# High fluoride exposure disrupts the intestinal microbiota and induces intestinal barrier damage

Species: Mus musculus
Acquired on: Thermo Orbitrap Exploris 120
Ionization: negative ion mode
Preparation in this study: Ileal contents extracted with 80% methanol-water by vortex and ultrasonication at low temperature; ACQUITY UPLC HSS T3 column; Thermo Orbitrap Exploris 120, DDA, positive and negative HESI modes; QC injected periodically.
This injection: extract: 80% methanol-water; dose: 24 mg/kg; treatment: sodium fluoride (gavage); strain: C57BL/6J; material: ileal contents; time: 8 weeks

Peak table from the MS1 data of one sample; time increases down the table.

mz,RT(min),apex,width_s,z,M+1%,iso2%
587.2336,3.46,1.2e6,2,1,28,8
397.2447,3.46,5.4e5,2,1,21,-
351.0680,3.46,3.9e6,2,1,15,8
449.1080,3.46,5.0e5,2,1,22,-
563.2336,3.47,3.5e6,2,1,27,-
425.1014,3.47,2.3e6,3,1,22,4
431.1914,3.47,2.0e6,3,1,23,-
399.1651,3.47,1.2e6,3,1,24,-
553.2049,3.47,8.0e5,2,1,22,35
517.2279,3.47,5.4e5,2,1,25,-
623.1602,3.47,4.4e5,3,1,33,-
580.2235,3.47,4.4e5,2,1,28,-
431.0975,3.47,1.7e6,2,1,25,-
162.8387,3.47,7.7e5,9,-,-,-
241.1189,3.48,1.1e6,2,1,12,-
404.1913,3.48,8.7e5,2,-,-,-
287.1241,3.48,8.4e5,2,1,13,-
197.8075,3.48,4.3e5,4,-,-,-
469.1917,3.48,7.2e5,4,1,20,-
243.1709,3.49,9.8e5,2,1,12,-
593.1498,3.49,9.6e5,3,1,33,-
253.0171,3.49,8.2e5,3,1,12,-
302.1506,3.49,7.3e5,2,1,19,-
504.1137,3.49,4.5e5,2,1,29,-
565.2130,3.50,2.2e6,2,1,29,8
259.0753,3.50,1.0e6,2,1,14,-
361.1394,3.50,7.8e5,3,-,-,-
178.0506,3.50,6.7e5,2,-,-,-
537.2710,3.51,2.2e6,2,1,31,7
300.1347,3.51,1.4e6,3,-,-,-
241.1077,3.51,9.5e5,2,1,14,-
330.2027,3.51,8.7e5,2,1,14,-
527.2422,3.51,5.8e5,2,-,-,-
482.2248,3.51,5.0e5,3,1,29,-
491.2654,3.51,2.4e6,2,1,34,5
165.0189,3.51,1.8e6,14,-,-,-
321.1548,3.51,9.0e5,3,1,16,-
213.0053,3.51,5.4e5,5,-,-,-
309.1006,3.51,2.2e6,5,1,12,-
227.1284,3.51,2.0e6,3,1,12,-
